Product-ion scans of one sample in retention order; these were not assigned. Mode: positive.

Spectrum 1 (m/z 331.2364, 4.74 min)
95.091 16
107.090 22
119.090 16
121.106 19
131.089 20
133.070 19
133.106 22
145.106 19
147.120 19
151.080 35
159.121 25
161.137 36
195.105 13
228.052 100
229.054 13
295.209 16
313.217 18
329.065 44

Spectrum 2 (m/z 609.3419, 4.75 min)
124.081 7
180.106 100
181.109 11
182.085 6
287.142 3
303.174 56
304.177 10
317.152 3
357.182 3
358.190 6
447.246 5
484.246 6
527.198 3
563.221 5
607.272 5

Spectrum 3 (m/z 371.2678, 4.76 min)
105.075 35
119.091 38
121.106 35
131.090 33
133.106 46
135.122 43
145.105 55
147.122 49
157.105 38
159.122 79
161.138 35
173.136 29
199.152 35
211.155 34
237.168 29
259.172 31
353.250 100
355.266 44

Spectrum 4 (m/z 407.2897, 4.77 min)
143.090 21
145.106 32
147.119 25
157.105 23
171.120 25
185.135 25
197.135 20
199.153 30
213.167 61
241.162 20
245.157 31
307.243 22
325.256 58
335.241 23
343.267 20
353.250 100
354.248 27
371.261 66

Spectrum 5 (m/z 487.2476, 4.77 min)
145.106 4
159.123 4
245.155 4
259.174 5
335.237 7
353.250 34
354.254 11
359.161 5
360.164 4
371.261 100
372.263 28

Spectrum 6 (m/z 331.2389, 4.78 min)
81.075 11
93.076 12
95.091 19
107.089 15
109.104 9
110.074 11
119.090 14
121.105 18
133.105 10
135.121 14
139.118 11
145.104 10
159.121 8
228.051 24
270.056 37
286.050 26
315.053 100
316.058 45

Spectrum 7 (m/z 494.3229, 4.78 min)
109.106 25
147.122 22
149.101 24
165.059 22
171.122 22
245.156 64
258.189 59
287.167 64
288.170 29
304.193 25
305.198 23
312.198 100
313.184 50
330.208 64
376.215 24
395.264 30
419.259 25
491.281 31

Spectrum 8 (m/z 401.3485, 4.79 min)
72.087 27
95.091 21
109.105 11
147.121 9
155.110 12
226.187 9
241.196 9
242.179 16
259.203 9
267.236 14
331.212 10
348.293 41
349.299 12
365.318 25
366.303 100
367.304 22
383.330 74
384.319 22

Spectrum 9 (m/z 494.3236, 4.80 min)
136.081 17
161.066 18
165.060 19
203.075 18
245.158 26
258.188 32
277.218 15
287.167 39
304.195 15
312.199 100
313.190 37
330.210 57
331.085 26
331.213 15
376.214 21
377.216 14
412.289 16
491.283 20

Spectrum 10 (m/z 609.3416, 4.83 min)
124.081 6
164.074 4
180.106 100
181.109 11
182.086 11
287.142 5
303.173 39
304.176 9
317.151 4
484.247 18
485.250 5
569.245 4

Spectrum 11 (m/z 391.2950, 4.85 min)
95.091 17
105.075 16
121.105 20
133.106 28
145.106 30
147.121 36
157.106 18
159.122 31
161.137 37
211.152 19
213.169 20
309.260 18
319.247 16
337.256 23
353.251 25
355.266 100
356.264 18
371.263 19

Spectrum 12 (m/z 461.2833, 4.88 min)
389.253 100
390.256 24
391.260 4

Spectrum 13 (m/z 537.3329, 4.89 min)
85.034 32
126.027 42
144.106 13
162.116 8
223.210 11
251.205 5
269.214 5
287.225 33
288.230 6
325.240 14
353.236 6
358.206 21
376.216 10
382.321 6
400.333 5
411.326 16
412.308 100
413.311 31

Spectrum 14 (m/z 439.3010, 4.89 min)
85.033 9
85.070 9
103.080 31
119.091 6
123.048 15
131.075 100
137.065 11
144.049 9
145.107 8
146.107 6
163.080 9
171.126 6
231.116 6
254.204 8
277.183 10
311.143 6
382.321 24
400.328 12

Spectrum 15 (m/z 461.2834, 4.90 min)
389.253 100
390.257 23
391.260 3

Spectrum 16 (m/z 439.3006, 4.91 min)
85.035 7
103.081 26
123.049 8
131.075 100
132.079 10
137.064 74
138.069 8
144.051 8
145.106 7
159.121 7
247.123 7
250.144 8
277.184 8
282.235 8
308.070 26
351.085 17
382.323 13
422.161 8

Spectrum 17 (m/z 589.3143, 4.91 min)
299.142 6
333.186 5
346.195 9
348.210 18
349.213 5
392.199 11
405.207 5
406.215 14
407.218 4
421.238 20
422.242 6
447.218 7
462.205 4
463.210 4
464.220 100
465.227 89
466.233 37
467.235 8

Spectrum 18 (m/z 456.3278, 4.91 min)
103.081 7
131.075 35
156.083 3
389.254 100
454.329 5

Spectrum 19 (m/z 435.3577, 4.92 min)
107.090 22
131.074 85
133.105 24
147.121 20
159.122 59
161.137 25
171.119 21
199.150 21
213.167 22
215.183 21
241.197 21
253.198 36
255.214 24
271.209 23
281.229 39
381.317 100
382.320 26
399.325 39

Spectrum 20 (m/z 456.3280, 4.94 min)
103.081 12
131.075 48
149.102 3
309.091 4
351.190 3
389.254 100

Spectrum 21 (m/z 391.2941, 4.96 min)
105.075 27
107.091 37
119.091 39
121.106 26
133.106 54
145.106 31
147.121 83
159.121 40
161.137 62
199.151 27
207.142 37
211.152 20
213.168 27
247.173 29
261.189 33
355.266 100
356.270 21
373.276 26

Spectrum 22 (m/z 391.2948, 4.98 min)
95.091 30
107.090 48
119.090 50
133.107 71
145.106 45
147.122 94
159.122 48
161.137 62
173.138 29
207.143 39
211.152 36
213.168 36
247.172 47
261.188 37
353.250 43
355.265 100
356.269 38
373.277 45

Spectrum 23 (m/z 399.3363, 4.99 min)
107.091 17
109.106 21
133.106 31
135.121 14
145.105 33
147.121 23
157.107 20
159.123 32
171.122 19
173.137 20
187.151 15
199.152 19
213.167 40
227.183 21
255.216 21
273.225 18
381.318 100
382.316 17

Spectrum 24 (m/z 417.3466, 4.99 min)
107.089 23
119.090 23
121.105 22
135.122 21
145.106 47
147.121 27
159.122 48
161.138 25
173.135 20
199.154 26
213.167 40
241.199 20
253.200 21
255.213 38
302.144 39
381.317 100
382.321 41
399.328 71

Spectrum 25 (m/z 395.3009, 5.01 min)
123.121 25
147.085 54
151.080 46
157.106 24
161.100 25
163.079 66
175.080 47
175.116 36
185.101 28
203.110 26
227.185 30
245.194 54
255.179 31
273.188 54
330.246 100
359.272 83
360.260 50
377.283 97

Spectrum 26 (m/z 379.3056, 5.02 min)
72.087 31
95.091 17
109.107 20
119.090 20
133.106 15
135.086 17
147.086 17
147.120 15
149.138 19
151.154 17
159.122 16
227.182 17
245.194 19
255.178 15
263.201 15
344.262 66
361.287 55
362.272 100

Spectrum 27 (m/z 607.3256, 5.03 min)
148.081 31
149.084 4
166.090 100
167.094 11
168.106 5
180.106 5
273.163 20
274.165 4
291.174 36
292.178 5
293.188 4
357.147 7
480.214 4
482.230 9

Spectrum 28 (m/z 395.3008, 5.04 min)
70.072 28
135.085 26
147.085 55
151.080 42
157.106 26
161.101 30
163.080 54
175.080 38
175.116 36
203.111 25
227.182 32
245.193 60
255.178 30
273.187 48
330.247 87
359.273 80
360.257 47
377.283 100

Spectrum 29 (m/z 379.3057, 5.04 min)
72.087 55
81.076 30
95.092 32
107.091 24
109.106 39
113.065 27
119.091 31
147.085 33
154.092 30
157.105 25
194.122 26
245.195 30
255.176 32
344.262 73
345.262 26
361.287 54
362.274 100
363.278 28

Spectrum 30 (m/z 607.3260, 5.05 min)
148.080 34
149.084 4
166.091 100
167.094 10
168.106 5
273.163 21
274.166 3
291.173 35
292.175 6
293.189 5
357.146 6
482.231 8
483.233 3

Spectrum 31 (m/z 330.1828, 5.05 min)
93.077 8
95.091 6
99.050 12
107.092 7
121.104 7
123.121 8
124.045 6
139.025 11
141.131 11
208.175 35
209.158 10
209.178 6
225.135 100
226.139 7
226.185 10
227.130 8
242.030 8
260.039 8

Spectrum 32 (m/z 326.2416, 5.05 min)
83.055 5
86.103 43
93.076 12
105.075 10
107.091 14
119.091 10
131.089 9
132.106 30
133.106 28
135.121 21
149.137 13
151.117 10
153.130 8
159.121 14
177.132 13
252.140 6
324.235 100
326.238 6

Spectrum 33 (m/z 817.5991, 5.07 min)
159.121 5
337.255 10
355.266 100
356.269 27
357.272 3
373.276 64
374.280 18
391.287 3

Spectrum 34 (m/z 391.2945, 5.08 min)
119.090 13
121.106 15
133.106 19
135.121 22
145.106 17
147.121 28
149.137 12
159.122 49
161.137 28
173.137 18
175.152 11
185.137 12
195.143 14
199.151 15
213.167 15
337.255 22
355.266 100
356.270 24

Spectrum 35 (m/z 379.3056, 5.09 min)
135.085 16
147.085 43
151.080 28
157.105 16
161.101 21
163.080 38
175.079 36
175.116 26
185.100 17
203.110 19
227.183 19
245.193 38
255.178 21
273.188 42
344.261 100
345.264 19
361.288 97
362.290 19

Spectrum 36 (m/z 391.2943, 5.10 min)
105.075 14
119.090 17
121.106 17
133.106 20
135.121 26
145.106 21
147.122 34
149.137 14
159.122 55
161.137 40
173.137 24
177.132 14
185.137 14
199.153 19
213.167 21
337.255 28
355.265 100
356.270 26

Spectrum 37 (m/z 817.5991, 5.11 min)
159.122 5
337.255 11
355.266 100
356.269 28
357.272 4
373.276 68
374.279 19
391.287 4

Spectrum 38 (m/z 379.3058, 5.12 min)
147.085 50
151.080 30
157.106 17
161.101 23
163.080 42
175.080 39
175.116 27
185.100 16
189.095 16
203.110 19
227.183 19
245.194 36
255.178 22
273.189 40
344.262 100
345.265 20
361.288 95
362.290 19

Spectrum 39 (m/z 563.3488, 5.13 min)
85.035 12
121.106 7
126.027 36
135.122 7
144.107 14
149.136 5
162.117 5
259.209 6
277.219 33
278.223 8
361.241 6
379.251 11
384.223 6
402.233 7
437.339 18
438.324 100
439.327 30
440.330 4

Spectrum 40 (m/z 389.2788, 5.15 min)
133.106 36
145.106 34
147.121 33
157.106 33
159.122 55
161.137 25
173.137 24
185.136 25
199.152 29
225.168 22
227.147 24
245.157 28
317.230 27
335.240 71
353.250 100
354.255 23
355.265 55
371.261 26

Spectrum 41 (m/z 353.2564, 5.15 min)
143.090 89
145.106 100
157.105 70
159.122 46
169.104 47
171.121 47
183.120 48
185.136 48
199.153 44
209.136 65
225.168 72
227.148 55
235.152 81
245.157 71
253.162 65
271.174 59
297.188 67
335.240 37

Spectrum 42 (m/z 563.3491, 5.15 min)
85.035 17
121.106 10
126.026 45
135.122 10
144.106 16
162.118 5
259.209 8
277.219 37
278.222 6
361.238 7
379.250 10
384.225 6
402.233 7
437.340 19
438.325 100
439.326 32
440.330 6
561.344 6

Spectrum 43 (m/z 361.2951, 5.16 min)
72.086 14
81.075 13
109.106 12
147.085 26
151.081 20
161.100 16
163.078 15
175.080 18
175.114 22
203.112 14
245.195 14
255.179 12
273.188 14
324.292 100
325.296 18
341.320 41
344.264 36
361.290 19

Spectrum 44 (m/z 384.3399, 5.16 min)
72.087 13
81.076 5
93.076 4
95.091 8
107.091 6
109.106 4
119.091 4
121.106 4
133.106 7
135.121 4
147.121 3
161.137 3
330.282 6
348.293 100
349.298 34
350.298 4
365.319 40
366.321 14

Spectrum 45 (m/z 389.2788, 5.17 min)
133.106 39
135.122 23
143.090 26
145.106 28
147.121 26
157.106 29
159.121 47
185.136 23
197.136 23
199.152 31
225.167 24
227.147 28
317.231 25
335.240 68
353.250 100
354.255 27
355.266 34
371.260 31

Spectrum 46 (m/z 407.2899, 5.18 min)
145.105 21
147.120 16
157.105 12
159.121 17
185.137 12
197.137 20
199.152 19
213.168 44
227.148 14
231.178 14
243.141 38
245.156 12
307.245 41
325.257 23
335.239 33
353.250 100
354.253 25
371.260 35

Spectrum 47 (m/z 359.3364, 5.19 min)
72.086 5
81.076 5
95.093 5
109.103 4
119.092 3
121.106 4
147.085 5
147.123 4
157.104 4
163.080 3
306.280 8
307.283 3
324.293 100
325.296 19
341.320 51
342.317 9
344.262 5

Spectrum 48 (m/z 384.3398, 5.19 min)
72.087 16
79.060 6
81.076 8
95.090 7
105.074 5
107.089 6
109.106 13
119.091 9
133.106 9
135.120 9
145.107 5
149.136 5
163.151 5
173.135 5
348.293 100
349.294 27
365.320 55
366.322 16

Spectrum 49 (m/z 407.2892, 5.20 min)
133.105 15
145.104 19
147.121 26
159.122 16
197.136 24
199.153 21
213.168 52
214.171 17
227.148 23
231.177 19
243.142 33
245.157 18
307.245 31
325.254 33
335.240 24
353.251 100
354.254 24
371.260 36

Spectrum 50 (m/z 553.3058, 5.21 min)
85.034 100
119.090 23
122.032 28
130.090 61
131.091 28
135.121 18
144.106 68
145.106 25
164.043 24
183.069 24
187.152 28
201.167 21
274.113 43
331.194 90
332.199 23
376.250 20
392.280 22
424.254 18

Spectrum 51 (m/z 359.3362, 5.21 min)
81.077 8
95.092 7
98.065 6
109.106 9
121.106 6
123.119 6
135.121 9
145.104 7
147.085 7
161.137 6
181.043 7
306.284 8
324.293 100
325.296 14
341.319 43
342.301 6
344.260 7
357.271 7

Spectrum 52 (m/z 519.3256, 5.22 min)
215.122 3
447.295 100
448.298 25
449.299 3
517.353 6

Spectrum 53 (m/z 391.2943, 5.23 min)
95.091 11
105.075 18
131.090 13
133.106 30
135.121 19
145.106 21
147.121 23
159.121 68
161.137 21
173.137 18
185.136 11
195.142 13
199.152 18
213.167 17
337.255 22
355.266 100
356.269 24
373.276 18

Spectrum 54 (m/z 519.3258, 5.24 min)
447.295 100
448.298 24
449.301 3
517.351 4

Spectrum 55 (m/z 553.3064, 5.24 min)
85.034 100
117.074 22
119.090 29
122.030 33
130.091 72
131.090 35
144.106 80
145.106 26
159.121 22
164.042 34
183.069 31
187.152 37
201.167 29
243.150 27
274.113 46
331.192 95
332.198 29
445.204 30

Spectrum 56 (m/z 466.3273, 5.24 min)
85.034 10
123.049 22
145.105 6
159.122 11
305.213 24
337.254 6
355.265 27
373.276 7
410.261 6
411.223 6
419.266 7
429.233 24
430.238 6
437.277 11
446.282 24
446.783 8
447.243 100
448.246 21

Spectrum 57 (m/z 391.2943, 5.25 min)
105.075 21
107.090 17
119.090 14
131.090 16
133.106 34
135.121 22
145.106 26
147.121 29
159.121 72
161.136 24
173.137 23
195.142 13
199.152 21
213.167 17
337.255 27
355.266 100
356.268 24
373.276 15

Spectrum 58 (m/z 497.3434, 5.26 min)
103.081 25
121.107 6
126.027 12
131.075 100
133.104 6
145.105 7
147.120 8
149.101 24
159.120 11
189.132 11
317.070 8
339.270 5
355.268 9
416.343 6
447.244 6
464.285 22
465.285 7
495.300 6

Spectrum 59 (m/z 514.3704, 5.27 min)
103.081 12
112.117 11
116.074 4
117.096 4
131.075 60
132.078 4
146.100 4
189.116 4
259.185 31
260.188 4
287.178 8
370.243 5
447.295 100

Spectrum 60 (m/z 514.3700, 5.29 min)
103.081 12
131.075 49
135.125 7
149.101 7
151.083 4
151.116 4
159.124 4
188.076 4
189.117 5
217.068 4
259.184 10
288.018 5
355.269 4
370.248 5
389.173 7
447.294 100
497.319 4
511.345 6

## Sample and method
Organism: Mus musculus
MS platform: impact
Latitude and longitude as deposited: 32.84 N, 117.26 W
Time: day 7 post-infection
Extract: 50% methanol
Material: feces
Infection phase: post
Health: Chagas disease (infected)
Treatment: Trypanosoma cruzi infection (CL+Luc)
Method: LC-MS C18 positive ESI, maXis Impact
Tags: Chagas, fecal, Trypanosoma cruzi
